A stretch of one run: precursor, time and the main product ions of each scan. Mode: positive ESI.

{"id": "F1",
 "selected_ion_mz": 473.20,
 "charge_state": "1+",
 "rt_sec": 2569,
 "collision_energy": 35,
 "peaks": {"207.01": 676, "207.89": 541, "312.32": 394, "331.08": 370, "428.24": 626, "430.29": 637, "431.26": 622, "455.41": 598, "456.11": 999, "464.61": 593}}

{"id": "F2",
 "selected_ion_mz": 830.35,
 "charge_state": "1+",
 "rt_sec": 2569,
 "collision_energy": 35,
 "peaks": {"300.31": 124, "361.16": 551, "362.26": 999, "471.24": 515, "675.81": 110, "736.75": 177, "752.29": 125, "811.01": 161, "812.13": 330, "814.38": 165}}

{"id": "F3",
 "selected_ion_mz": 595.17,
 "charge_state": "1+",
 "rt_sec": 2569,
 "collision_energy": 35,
 "peaks": {"343.15": 111, "445.17": 242, "449.18": 47, "463.15": 999, "475.21": 41, "577.19": 54}}

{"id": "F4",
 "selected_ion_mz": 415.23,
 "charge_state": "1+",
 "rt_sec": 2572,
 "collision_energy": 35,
 "peaks": {"177.02": 91, "217.16": 67, "235.06": 999, "253.12": 905, "397.16": 266}}

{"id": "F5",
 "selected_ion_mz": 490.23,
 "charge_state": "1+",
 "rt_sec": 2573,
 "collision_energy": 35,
 "peaks": {"207.00": 259, "277.14": 151, "328.28": 343, "369.02": 198, "429.41": 999, "449.10": 160, "462.22": 192, "471.28": 235, "472.11": 504, "473.20": 196}}

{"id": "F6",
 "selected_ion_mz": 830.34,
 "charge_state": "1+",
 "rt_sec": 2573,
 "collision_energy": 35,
 "peaks": {"271.91": 51, "328.22": 92, "346.09": 67, "361.11": 999, "362.20": 656, "471.13": 82, "667.45": 64, "790.89": 68, "794.27": 62, "812.22": 118}}

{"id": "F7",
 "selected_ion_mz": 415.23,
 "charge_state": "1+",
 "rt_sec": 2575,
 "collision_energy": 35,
 "peaks": {"177.07": 105, "217.14": 118, "235.17": 999, "253.08": 954, "345.15": 62, "347.07": 98, "353.23": 69, "397.14": 281}}

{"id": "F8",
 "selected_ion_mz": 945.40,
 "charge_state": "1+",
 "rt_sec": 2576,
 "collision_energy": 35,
 "peaks": {"437.39": 410, "582.73": 448, "699.49": 363, "735.31": 652, "783.26": 673, "855.11": 465, "887.50": 877, "901.57": 784, "919.57": 999, "927.66": 417}}

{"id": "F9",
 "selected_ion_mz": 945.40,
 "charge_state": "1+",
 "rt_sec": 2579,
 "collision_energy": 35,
 "peaks": {"366.28": 55, "505.66": 55, "699.67": 61, "717.87": 59, "722.66": 53, "735.39": 999, "746.96": 64, "783.15": 62, "888.52": 72, "927.36": 135}}

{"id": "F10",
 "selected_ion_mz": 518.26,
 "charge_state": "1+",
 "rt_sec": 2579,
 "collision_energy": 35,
 "peaks": {"149.00": 54, "161.05": 46, "189.12": 184, "207.00": 999, "230.97": 111, "248.91": 226, "436.85": 140, "454.75": 475, "472.96": 341, "500.11": 41}}

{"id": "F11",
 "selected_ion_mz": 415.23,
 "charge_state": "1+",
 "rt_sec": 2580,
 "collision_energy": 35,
 "peaks": {"177.16": 90, "217.17": 50, "235.09": 999, "253.10": 890, "271.02": 45, "337.26": 50, "345.15": 107, "347.21": 169, "353.22": 182, "397.12": 310}}

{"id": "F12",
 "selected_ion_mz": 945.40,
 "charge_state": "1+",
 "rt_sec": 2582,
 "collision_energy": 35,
 "peaks": {"672.42": 48, "690.28": 78, "735.39": 999, "753.42": 71, "876.92": 58, "927.30": 197}}

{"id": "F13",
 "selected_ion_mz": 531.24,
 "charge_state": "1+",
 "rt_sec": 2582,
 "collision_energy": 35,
 "peaks": {"207.08": 286, "225.07": 271, "307.21": 178, "332.98": 177, "369.26": 839, "445.18": 651, "487.32": 784, "494.43": 239, "495.48": 221, "513.06": 999}}

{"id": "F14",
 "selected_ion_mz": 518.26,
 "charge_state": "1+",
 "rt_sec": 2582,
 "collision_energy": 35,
 "peaks": {"189.04": 113, "207.09": 999, "224.95": 46, "231.04": 100, "248.98": 224, "436.97": 117, "454.35": 140, "454.96": 461, "472.24": 74, "473.06": 303}}

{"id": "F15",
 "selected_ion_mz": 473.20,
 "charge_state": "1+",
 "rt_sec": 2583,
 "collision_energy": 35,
 "peaks": {"206.98": 391, "208.04": 318, "209.14": 246, "227.07": 147, "313.09": 143, "413.31": 659, "431.35": 999, "439.33": 123, "456.53": 573, "457.22": 689}}

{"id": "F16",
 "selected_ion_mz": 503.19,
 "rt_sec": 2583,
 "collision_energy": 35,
 "peaks": {"160.93": 104, "175.07": 87, "179.04": 40, "217.05": 43, "291.22": 128, "311.11": 421, "323.14": 999, "341.17": 236, "485.04": 87}}

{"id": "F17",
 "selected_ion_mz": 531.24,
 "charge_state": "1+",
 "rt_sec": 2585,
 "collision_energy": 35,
 "peaks": {"206.95": 292, "225.18": 174, "227.07": 162, "282.59": 217, "351.31": 232, "369.31": 324, "389.41": 342, "445.13": 351, "487.22": 293, "513.14": 999}}

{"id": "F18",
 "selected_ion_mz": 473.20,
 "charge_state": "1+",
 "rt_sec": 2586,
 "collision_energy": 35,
 "peaks": {"207.06": 610, "208.06": 202, "209.08": 235, "226.57": 206, "313.10": 178, "413.26": 854, "415.29": 274, "431.29": 999, "456.41": 785, "457.27": 728}}

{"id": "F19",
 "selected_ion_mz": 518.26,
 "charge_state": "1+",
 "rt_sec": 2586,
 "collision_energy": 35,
 "peaks": {"189.01": 178, "207.08": 999, "224.99": 94, "231.08": 59, "248.96": 151, "436.79": 107, "454.25": 202, "454.95": 440, "472.69": 315, "500.34": 58}}

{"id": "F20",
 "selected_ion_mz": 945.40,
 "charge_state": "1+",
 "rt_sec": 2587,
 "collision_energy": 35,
 "peaks": {"672.29": 120, "690.40": 111, "717.21": 47, "735.32": 999, "736.36": 500, "753.44": 56, "882.48": 60, "927.32": 201, "928.40": 67}}

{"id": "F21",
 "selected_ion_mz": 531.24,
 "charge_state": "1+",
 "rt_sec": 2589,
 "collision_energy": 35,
 "peaks": {"207.01": 999, "225.04": 319, "307.11": 250, "369.20": 492, "445.04": 383, "469.40": 223, "487.17": 338, "495.08": 261, "512.81": 265, "513.51": 780}}

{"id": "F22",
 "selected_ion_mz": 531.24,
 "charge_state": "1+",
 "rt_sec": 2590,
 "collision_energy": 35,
 "peaks": {"370.29": 579, "388.33": 159, "399.11": 215, "426.40": 209, "428.54": 142, "433.54": 137, "443.39": 155, "471.23": 759, "486.80": 232, "514.37": 999}}

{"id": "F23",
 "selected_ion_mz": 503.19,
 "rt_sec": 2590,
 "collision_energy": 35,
 "peaks": {"160.97": 94, "175.26": 88, "179.19": 78, "197.09": 55, "291.44": 60, "295.19": 69, "311.22": 290, "323.16": 999, "341.14": 431, "484.86": 198}}

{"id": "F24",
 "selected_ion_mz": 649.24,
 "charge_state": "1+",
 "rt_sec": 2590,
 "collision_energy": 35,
 "peaks": {"219.05": 91, "236.99": 71, "413.28": 85, "535.21": 153, "553.26": 173, "569.29": 166, "587.26": 771, "605.33": 112, "613.28": 296, "631.19": 999}}

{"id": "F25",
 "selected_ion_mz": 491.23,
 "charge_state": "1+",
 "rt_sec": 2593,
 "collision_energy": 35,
 "peaks": {"341.26": 267, "369.23": 248, "385.21": 461, "411.25": 251, "413.15": 218, "427.21": 189, "429.27": 999, "445.18": 357, "455.26": 231, "473.30": 843}}

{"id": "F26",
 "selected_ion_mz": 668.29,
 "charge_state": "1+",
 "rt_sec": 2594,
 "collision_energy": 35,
 "peaks": {"367.22": 43, "375.21": 132, "409.22": 46, "425.18": 252, "427.22": 85, "453.27": 50, "471.16": 999}}

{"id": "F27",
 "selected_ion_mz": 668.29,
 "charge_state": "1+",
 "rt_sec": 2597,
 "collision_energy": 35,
 "peaks": {"375.25": 142, "409.23": 49, "425.17": 249, "427.24": 99, "453.11": 52, "471.16": 999}}

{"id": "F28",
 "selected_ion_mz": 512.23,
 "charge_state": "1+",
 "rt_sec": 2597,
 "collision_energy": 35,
 "peaks": {"182.91": 439, "277.16": 335, "314.14": 569, "324.24": 390, "350.10": 681, "390.89": 463, "452.45": 584, "468.32": 460, "494.33": 999, "495.31": 504}}

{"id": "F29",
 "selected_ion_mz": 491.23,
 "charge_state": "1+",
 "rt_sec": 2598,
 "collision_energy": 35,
 "peaks": {"341.23": 296, "369.16": 266, "385.21": 415, "411.28": 252, "413.15": 311, "429.18": 264, "437.17": 200, "445.07": 596, "455.17": 354, "473.13": 999}}

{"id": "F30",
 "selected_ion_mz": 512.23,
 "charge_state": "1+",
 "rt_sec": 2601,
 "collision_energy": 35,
 "peaks": {"375.21": 413, "393.05": 458, "416.37": 150, "425.67": 155, "444.57": 152, "466.43": 203, "476.31": 191, "484.23": 170, "494.19": 999, "495.36": 239}}

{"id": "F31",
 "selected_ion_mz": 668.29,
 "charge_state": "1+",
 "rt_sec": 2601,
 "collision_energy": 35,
 "peaks": {"367.17": 42, "375.25": 147, "409.22": 50, "425.25": 274, "427.21": 86, "453.29": 59, "471.15": 999}}

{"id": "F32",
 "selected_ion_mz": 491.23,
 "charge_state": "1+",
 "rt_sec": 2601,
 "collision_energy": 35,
 "peaks": {"341.30": 223, "369.20": 202, "385.14": 400, "411.23": 187, "413.08": 195, "427.19": 156, "429.28": 156, "445.27": 463, "455.26": 226, "473.13": 999}}

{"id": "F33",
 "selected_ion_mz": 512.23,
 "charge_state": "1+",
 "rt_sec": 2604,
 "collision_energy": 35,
 "peaks": {"290.98": 87, "375.06": 999, "392.94": 438, "396.30": 170, "452.40": 146, "468.40": 189, "476.11": 91, "494.27": 541, "495.30": 121, "503.18": 82}}

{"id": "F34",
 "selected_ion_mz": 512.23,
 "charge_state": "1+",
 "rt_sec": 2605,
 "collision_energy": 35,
 "peaks": {"207.05": 60, "403.20": 54, "409.20": 119, "433.39": 53, "451.38": 76, "453.17": 55, "467.25": 999, "469.17": 147, "477.16": 90, "495.26": 224}}

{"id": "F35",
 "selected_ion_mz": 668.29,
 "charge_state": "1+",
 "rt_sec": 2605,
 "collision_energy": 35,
 "peaks": {"361.16": 181, "375.09": 144, "376.24": 120, "410.23": 73, "425.13": 197, "426.22": 247, "428.16": 75, "471.15": 835, "472.28": 999, "523.00": 94}}

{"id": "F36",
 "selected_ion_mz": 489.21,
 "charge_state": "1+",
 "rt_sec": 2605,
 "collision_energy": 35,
 "peaks": {"355.13": 129, "383.24": 426, "401.16": 160, "409.35": 110, "425.07": 82, "427.27": 107, "435.25": 83, "443.25": 102, "445.18": 112, "471.16": 999}}

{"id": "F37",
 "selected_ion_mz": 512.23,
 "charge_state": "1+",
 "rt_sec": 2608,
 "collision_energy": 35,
 "peaks": {"207.15": 78, "351.25": 79, "409.26": 165, "433.35": 50, "451.26": 127, "453.32": 54, "467.25": 999, "469.32": 135, "477.15": 73, "495.25": 247}}

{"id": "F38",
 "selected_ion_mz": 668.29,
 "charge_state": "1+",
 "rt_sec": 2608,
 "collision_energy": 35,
 "peaks": {"361.27": 68, "375.16": 152, "376.19": 136, "425.11": 240, "426.16": 235, "427.17": 90, "428.18": 87, "454.24": 53, "471.15": 875, "472.18": 999}}

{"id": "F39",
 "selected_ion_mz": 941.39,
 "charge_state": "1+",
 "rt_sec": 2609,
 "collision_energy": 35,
 "peaks": {"332.28": 523, "347.22": 999, "481.03": 191, "599.24": 491, "635.73": 194, "725.45": 179, "779.14": 444, "806.48": 442, "887.07": 170, "897.76": 203}}

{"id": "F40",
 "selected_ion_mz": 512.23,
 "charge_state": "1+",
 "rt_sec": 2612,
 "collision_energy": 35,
 "peaks": {"189.10": 56, "202.93": 60, "207.06": 142, "409.31": 151, "433.31": 53, "451.23": 123, "467.33": 999, "469.26": 77, "477.25": 88, "495.15": 358}}

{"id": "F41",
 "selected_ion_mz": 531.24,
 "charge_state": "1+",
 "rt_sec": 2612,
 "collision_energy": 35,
 "peaks": {"207.06": 220, "225.13": 219, "306.83": 350, "470.83": 46, "476.74": 83, "477.54": 43, "495.15": 255, "513.09": 999}}

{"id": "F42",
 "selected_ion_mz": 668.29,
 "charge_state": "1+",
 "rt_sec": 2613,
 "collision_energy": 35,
 "peaks": {"375.23": 136, "376.21": 103, "425.18": 199, "426.15": 271, "427.20": 90, "428.22": 57, "453.17": 45, "454.22": 46, "471.20": 869, "472.19": 999}}

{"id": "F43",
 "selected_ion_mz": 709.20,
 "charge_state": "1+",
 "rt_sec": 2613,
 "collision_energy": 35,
 "peaks": {"283.09": 75, "313.10": 134, "337.11": 129, "367.17": 146, "379.21": 66, "397.15": 75, "415.11": 278, "433.13": 999, "691.19": 54}}

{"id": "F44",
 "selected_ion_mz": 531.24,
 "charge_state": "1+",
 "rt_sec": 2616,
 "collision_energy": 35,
 "peaks": {"156.15": 49, "207.13": 292, "225.17": 284, "288.95": 98, "307.02": 415, "325.22": 71, "476.87": 131, "495.00": 337, "513.16": 999}}

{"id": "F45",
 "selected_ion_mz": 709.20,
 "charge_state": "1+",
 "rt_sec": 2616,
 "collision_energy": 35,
 "peaks": {"283.09": 80, "313.16": 150, "337.19": 119, "367.08": 159, "379.13": 91, "397.16": 65, "415.14": 278, "433.10": 999, "691.13": 54}}

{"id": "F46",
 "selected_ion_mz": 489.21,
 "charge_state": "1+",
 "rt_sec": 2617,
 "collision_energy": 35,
 "peaks": {"355.24": 96, "365.15": 64, "383.15": 283, "401.22": 129, "409.16": 55, "425.26": 60, "427.25": 82, "443.14": 97, "453.22": 71, "471.17": 999}}

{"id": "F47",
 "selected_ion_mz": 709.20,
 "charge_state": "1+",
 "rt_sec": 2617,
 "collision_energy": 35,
 "peaks": {"283.14": 64, "313.16": 151, "337.15": 93, "367.07": 132, "379.14": 72, "397.09": 56, "415.13": 301, "433.13": 999, "434.17": 135, "691.16": 67}}

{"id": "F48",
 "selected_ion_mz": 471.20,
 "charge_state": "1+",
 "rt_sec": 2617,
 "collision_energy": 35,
 "peaks": {"367.43": 133, "368.27": 271, "369.20": 118, "384.25": 143, "410.25": 248, "426.15": 999, "427.25": 466, "428.20": 457, "429.31": 156, "454.19": 209}}

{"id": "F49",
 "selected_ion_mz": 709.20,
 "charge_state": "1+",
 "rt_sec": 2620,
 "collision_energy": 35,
 "peaks": {"283.16": 85, "313.20": 133, "337.17": 123, "367.15": 122, "379.25": 64, "397.09": 68, "415.13": 248, "433.09": 999, "691.23": 63}}

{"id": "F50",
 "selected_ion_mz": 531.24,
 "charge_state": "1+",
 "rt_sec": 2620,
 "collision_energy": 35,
 "peaks": {"189.15": 81, "207.07": 303, "225.17": 999, "288.92": 73, "307.08": 320, "393.13": 55, "477.00": 278, "495.20": 421, "512.52": 146, "513.16": 889}}

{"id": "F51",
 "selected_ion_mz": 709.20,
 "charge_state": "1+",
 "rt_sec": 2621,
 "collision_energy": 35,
 "peaks": {"283.08": 62, "313.12": 128, "337.14": 99, "367.10": 146, "379.17": 68, "415.14": 291, "416.19": 62, "433.11": 999, "434.20": 168, "691.14": 60}}

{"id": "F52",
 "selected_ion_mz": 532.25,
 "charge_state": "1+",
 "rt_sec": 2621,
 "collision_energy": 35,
 "peaks": {"207.06": 194, "208.09": 99, "225.12": 555, "226.10": 501, "306.97": 313, "478.17": 294, "495.36": 124, "496.25": 127, "513.44": 410, "514.27": 999}}

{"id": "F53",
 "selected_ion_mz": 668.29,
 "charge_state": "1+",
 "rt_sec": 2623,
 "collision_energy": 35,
 "peaks": {"375.19": 153, "409.28": 50, "425.18": 256, "427.20": 88, "471.14": 999}}

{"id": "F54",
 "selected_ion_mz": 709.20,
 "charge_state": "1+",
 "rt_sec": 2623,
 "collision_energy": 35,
 "peaks": {"283.09": 60, "313.10": 129, "337.09": 91, "367.09": 130, "379.15": 49, "397.14": 53, "415.15": 269, "433.10": 999, "434.15": 112, "691.12": 66}}

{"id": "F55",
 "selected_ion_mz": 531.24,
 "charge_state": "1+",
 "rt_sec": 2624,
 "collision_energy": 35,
 "peaks": {"207.10": 160, "208.00": 235, "225.17": 826, "226.15": 482, "306.97": 303, "477.97": 256, "495.69": 273, "496.31": 203, "513.52": 385, "514.15": 999}}

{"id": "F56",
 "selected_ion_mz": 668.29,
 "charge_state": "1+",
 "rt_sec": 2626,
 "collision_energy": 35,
 "peaks": {"375.16": 144, "409.31": 53, "425.19": 275, "427.20": 93, "453.29": 48, "471.12": 999}}

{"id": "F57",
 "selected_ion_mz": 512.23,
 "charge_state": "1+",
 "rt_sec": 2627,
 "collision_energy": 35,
 "peaks": {"227.26": 189, "259.00": 192, "291.15": 378, "304.36": 275, "350.27": 468, "440.63": 236, "467.97": 241, "470.26": 359, "484.32": 287, "494.51": 999}}

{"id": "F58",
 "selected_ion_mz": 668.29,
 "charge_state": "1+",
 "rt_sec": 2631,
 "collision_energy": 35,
 "peaks": {"375.21": 141, "425.21": 254, "427.21": 82, "471.15": 999}}

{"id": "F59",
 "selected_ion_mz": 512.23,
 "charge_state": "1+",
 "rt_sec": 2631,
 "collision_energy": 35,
 "peaks": {"159.96": 428, "212.16": 456, "310.27": 237, "425.09": 588, "451.22": 609, "468.27": 763, "484.29": 258, "493.94": 365, "494.76": 999, "495.67": 519}}

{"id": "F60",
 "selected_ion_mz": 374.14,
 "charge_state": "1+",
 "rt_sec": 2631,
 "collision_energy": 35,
 "peaks": {"126.88": 309, "194.93": 102, "199.08": 104, "216.98": 205, "230.95": 207, "248.92": 148, "303.06": 123, "320.80": 599, "338.34": 179, "338.98": 999}}

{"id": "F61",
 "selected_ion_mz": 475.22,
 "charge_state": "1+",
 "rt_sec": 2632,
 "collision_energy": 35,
 "peaks": {"227.01": 44, "389.32": 96, "413.31": 161, "431.25": 999, "457.34": 70}}

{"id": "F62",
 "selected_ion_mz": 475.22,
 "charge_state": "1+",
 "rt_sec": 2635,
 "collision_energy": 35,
 "peaks": {"389.38": 68, "413.20": 114, "415.24": 42, "431.24": 999, "432.35": 47, "457.21": 67}}

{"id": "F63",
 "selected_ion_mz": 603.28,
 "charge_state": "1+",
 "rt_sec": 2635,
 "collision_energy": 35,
 "peaks": {"275.11": 65, "293.12": 86, "329.22": 59, "474.17": 999, "585.30": 86, "586.39": 49}}

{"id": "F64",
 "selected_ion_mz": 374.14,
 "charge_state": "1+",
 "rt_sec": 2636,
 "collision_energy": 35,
 "peaks": {"126.94": 294, "194.84": 100, "217.01": 197, "231.01": 189, "234.79": 110, "248.07": 96, "249.07": 155, "303.11": 99, "320.88": 500, "338.91": 999}}

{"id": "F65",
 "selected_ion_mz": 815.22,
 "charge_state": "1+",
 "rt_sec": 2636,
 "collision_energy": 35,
 "peaks": {"332.19": 168, "347.23": 999, "389.22": 76, "761.00": 67, "765.79": 41, "778.58": 40, "779.30": 65, "793.12": 44, "796.45": 97, "797.12": 566}}

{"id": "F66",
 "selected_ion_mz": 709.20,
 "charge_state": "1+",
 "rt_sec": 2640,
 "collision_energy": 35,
 "peaks": {"313.09": 89, "367.17": 51, "397.23": 49, "415.22": 172, "433.16": 999, "589.26": 61}}

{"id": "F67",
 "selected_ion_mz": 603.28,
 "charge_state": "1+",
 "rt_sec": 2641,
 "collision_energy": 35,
 "peaks": {"275.20": 52, "293.10": 60, "329.19": 43, "474.19": 999, "585.22": 93, "586.30": 41}}

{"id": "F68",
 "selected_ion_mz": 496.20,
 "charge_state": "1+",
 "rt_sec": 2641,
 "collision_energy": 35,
 "peaks": {"334.10": 111, "393.07": 999, "410.34": 488, "411.10": 734, "435.43": 97, "451.47": 164, "452.32": 603, "453.44": 91, "460.10": 112, "478.02": 132}}

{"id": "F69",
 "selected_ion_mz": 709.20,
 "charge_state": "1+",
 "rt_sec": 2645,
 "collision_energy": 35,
 "peaks": {"313.07": 79, "367.14": 41, "415.22": 163, "433.17": 999, "589.19": 69}}

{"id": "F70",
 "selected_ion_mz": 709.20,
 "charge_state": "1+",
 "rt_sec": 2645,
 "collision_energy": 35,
 "peaks": {"271.09": 41, "313.11": 81, "415.18": 155, "433.17": 999, "434.15": 231, "589.23": 61}}

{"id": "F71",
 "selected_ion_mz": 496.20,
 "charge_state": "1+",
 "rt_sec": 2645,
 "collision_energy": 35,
 "peaks": {"375.02": 76, "393.01": 999, "410.81": 959, "435.40": 219, "437.11": 187, "451.36": 157, "452.19": 661, "460.02": 71, "478.28": 163, "479.32": 84}}

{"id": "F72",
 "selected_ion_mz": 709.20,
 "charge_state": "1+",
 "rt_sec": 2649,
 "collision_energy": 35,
 "peaks": {"313.20": 72, "397.16": 52, "415.16": 147, "433.16": 999, "589.18": 74}}

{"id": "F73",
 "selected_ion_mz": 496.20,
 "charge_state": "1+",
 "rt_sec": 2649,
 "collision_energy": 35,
 "peaks": {"353.06": 111, "374.95": 115, "393.07": 999, "410.24": 136, "410.87": 542, "435.24": 208, "437.18": 92, "452.24": 171, "478.05": 85, "479.31": 88}}

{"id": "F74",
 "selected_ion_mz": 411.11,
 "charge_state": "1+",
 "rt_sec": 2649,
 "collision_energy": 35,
 "peaks": {"188.13": 305, "260.96": 155, "291.18": 117, "325.13": 140, "347.19": 130, "364.85": 87, "367.39": 91, "368.98": 128, "379.41": 98, "393.11": 999}}

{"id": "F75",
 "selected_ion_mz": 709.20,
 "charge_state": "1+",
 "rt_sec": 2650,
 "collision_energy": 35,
 "peaks": {"313.08": 76, "397.20": 42, "415.16": 138, "416.14": 44, "433.19": 999, "434.20": 245, "589.15": 59}}

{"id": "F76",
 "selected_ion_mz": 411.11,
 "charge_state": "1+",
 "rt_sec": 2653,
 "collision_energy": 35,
 "peaks": {"188.08": 272, "233.26": 170, "248.29": 132, "261.06": 125, "349.24": 220, "351.34": 134, "365.10": 123, "389.02": 141, "392.19": 240, "393.22": 999}}

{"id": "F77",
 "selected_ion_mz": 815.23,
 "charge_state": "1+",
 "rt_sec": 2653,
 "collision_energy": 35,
 "peaks": {"332.07": 63, "347.10": 999, "389.17": 66, "415.14": 53, "779.21": 84, "791.28": 55, "796.52": 98, "797.16": 296}}

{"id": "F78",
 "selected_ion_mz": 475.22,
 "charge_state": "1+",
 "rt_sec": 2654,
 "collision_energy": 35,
 "peaks": {"169.02": 422, "306.92": 149, "330.74": 129, "389.18": 118, "413.31": 119, "415.36": 94, "431.22": 999, "447.42": 88, "457.15": 428, "458.35": 185}}

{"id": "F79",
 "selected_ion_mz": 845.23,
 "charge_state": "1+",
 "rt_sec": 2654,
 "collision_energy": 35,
 "peaks": {"319.12": 71, "347.06": 57, "361.35": 43, "362.23": 67, "377.15": 999, "683.33": 52, "791.05": 49, "827.10": 190}}

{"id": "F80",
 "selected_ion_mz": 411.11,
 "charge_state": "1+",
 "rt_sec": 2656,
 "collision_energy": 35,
 "peaks": {"188.05": 252, "197.07": 100, "241.16": 95, "260.92": 111, "330.17": 170, "349.20": 135, "364.15": 97, "369.21": 184, "375.12": 92, "393.02": 999}}

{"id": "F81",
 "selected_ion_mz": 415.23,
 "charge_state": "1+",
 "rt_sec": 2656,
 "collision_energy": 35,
 "peaks": {"184.41": 77, "205.22": 44, "235.21": 147, "253.11": 999, "289.06": 57, "336.85": 66, "367.02": 59, "371.24": 294, "396.12": 68, "397.30": 302}}

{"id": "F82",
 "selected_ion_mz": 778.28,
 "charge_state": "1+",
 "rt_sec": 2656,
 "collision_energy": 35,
 "peaks": {"528.26": 51, "546.14": 124, "553.30": 63, "587.27": 147, "605.30": 55, "613.39": 45, "631.23": 244, "649.21": 999}}

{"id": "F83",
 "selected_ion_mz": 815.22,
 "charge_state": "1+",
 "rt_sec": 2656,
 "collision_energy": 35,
 "peaks": {"347.10": 999, "769.12": 42, "779.14": 101, "796.85": 565}}

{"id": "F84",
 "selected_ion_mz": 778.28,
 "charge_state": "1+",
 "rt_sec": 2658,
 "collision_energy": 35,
 "peaks": {"546.25": 107, "553.29": 55, "587.25": 142, "605.33": 41, "613.22": 42, "631.29": 237, "649.22": 999}}

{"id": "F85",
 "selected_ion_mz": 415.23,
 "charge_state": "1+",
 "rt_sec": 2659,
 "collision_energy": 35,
 "peaks": {"235.16": 190, "253.16": 999, "369.15": 50, "371.15": 90, "397.23": 280}}

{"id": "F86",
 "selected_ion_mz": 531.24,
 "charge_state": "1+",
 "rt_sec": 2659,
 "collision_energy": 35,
 "peaks": {"161.27": 200, "369.30": 807, "411.13": 211, "429.25": 200, "451.45": 188, "467.42": 244, "469.40": 260, "487.32": 293, "495.33": 264, "513.27": 999}}

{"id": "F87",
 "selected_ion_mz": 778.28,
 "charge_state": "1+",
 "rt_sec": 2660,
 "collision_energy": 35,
 "peaks": {"546.12": 122, "553.30": 49, "587.28": 115, "588.42": 48, "605.31": 51, "631.21": 188, "632.32": 62, "649.23": 999, "650.19": 276}}

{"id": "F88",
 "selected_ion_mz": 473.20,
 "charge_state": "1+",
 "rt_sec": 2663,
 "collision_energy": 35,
 "peaks": {"311.19": 999, "369.20": 249, "411.37": 236, "413.28": 432, "427.29": 431, "429.30": 392, "437.26": 234, "454.35": 179, "455.30": 842, "456.16": 193}}

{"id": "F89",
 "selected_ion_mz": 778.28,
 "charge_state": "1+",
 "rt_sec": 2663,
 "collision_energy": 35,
 "peaks": {"546.09": 135, "553.28": 43, "587.34": 158, "605.37": 41, "613.25": 74, "631.21": 208, "649.25": 999}}

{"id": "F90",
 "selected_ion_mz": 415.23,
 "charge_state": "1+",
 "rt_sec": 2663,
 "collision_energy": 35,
 "peaks": {"176.93": 40, "235.07": 210, "253.09": 999, "353.33": 44, "371.28": 44, "379.07": 45, "397.11": 205}}

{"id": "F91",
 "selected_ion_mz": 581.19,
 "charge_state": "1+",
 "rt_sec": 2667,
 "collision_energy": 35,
 "peaks": {"273.19": 197, "274.14": 200, "419.04": 553, "420.16": 401, "421.11": 999, "436.13": 269, "437.06": 350, "529.14": 245, "547.06": 452, "565.22": 219}}

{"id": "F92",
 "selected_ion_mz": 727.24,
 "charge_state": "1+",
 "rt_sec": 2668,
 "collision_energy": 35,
 "peaks": {"419.18": 550, "443.01": 589, "460.92": 460, "511.16": 999, "527.07": 422, "529.05": 673, "545.22": 366, "547.05": 586, "691.12": 484, "709.09": 762}}

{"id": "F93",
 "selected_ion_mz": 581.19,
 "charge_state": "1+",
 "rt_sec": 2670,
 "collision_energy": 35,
 "peaks": {"274.15": 223, "275.24": 234, "403.17": 226, "418.23": 190, "419.09": 731, "420.11": 376, "421.15": 999, "437.11": 368, "547.12": 185, "564.66": 185}}

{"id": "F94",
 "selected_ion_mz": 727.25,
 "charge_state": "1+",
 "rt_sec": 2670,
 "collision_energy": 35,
 "peaks": {"419.07": 735, "443.06": 562, "461.06": 607, "511.13": 666, "527.17": 430, "529.11": 863, "547.01": 611, "565.04": 521, "691.09": 392, "708.89": 999}}

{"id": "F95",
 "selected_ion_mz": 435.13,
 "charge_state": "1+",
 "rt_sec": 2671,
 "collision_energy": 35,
 "peaks": {"273.05": 999, "417.09": 93}}

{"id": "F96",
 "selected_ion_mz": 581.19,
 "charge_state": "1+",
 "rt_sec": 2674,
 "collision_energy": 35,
 "peaks": {"400.98": 284, "403.20": 342, "419.13": 999, "420.04": 338, "421.05": 982, "436.12": 281, "437.07": 645, "529.12": 304, "547.16": 509, "564.91": 458}}

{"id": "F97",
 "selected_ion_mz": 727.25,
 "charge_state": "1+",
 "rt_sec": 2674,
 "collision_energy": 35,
 "peaks": {"419.12": 527, "443.07": 446, "461.06": 468, "511.11": 719, "527.21": 481, "529.03": 999, "545.16": 490, "547.12": 575, "691.09": 372, "708.97": 674}}

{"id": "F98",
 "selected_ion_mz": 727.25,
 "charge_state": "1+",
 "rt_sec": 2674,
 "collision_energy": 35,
 "peaks": {"419.12": 514, "443.07": 525, "461.10": 383, "511.12": 704, "529.16": 844, "545.16": 269, "547.05": 680, "564.99": 743, "691.03": 475, "709.01": 999}}

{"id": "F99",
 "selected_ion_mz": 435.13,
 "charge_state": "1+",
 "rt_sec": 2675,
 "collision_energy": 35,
 "peaks": {"273.03": 999, "417.04": 51}}

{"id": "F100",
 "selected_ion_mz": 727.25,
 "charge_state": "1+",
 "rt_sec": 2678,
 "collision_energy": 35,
 "peaks": {"419.11": 525, "443.09": 607, "461.03": 519, "511.11": 797, "529.07": 738, "547.10": 511, "565.03": 452, "604.99": 196, "691.04": 498, "709.03": 999}}

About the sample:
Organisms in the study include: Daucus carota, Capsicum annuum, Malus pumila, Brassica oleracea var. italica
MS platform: LTQ-FT (Thermo Fisher Scientific)
Sample: isolate: KDRI2022_SE62_KP011; organism: Citrus sinensis; tissue: peeled fruit
Dataset: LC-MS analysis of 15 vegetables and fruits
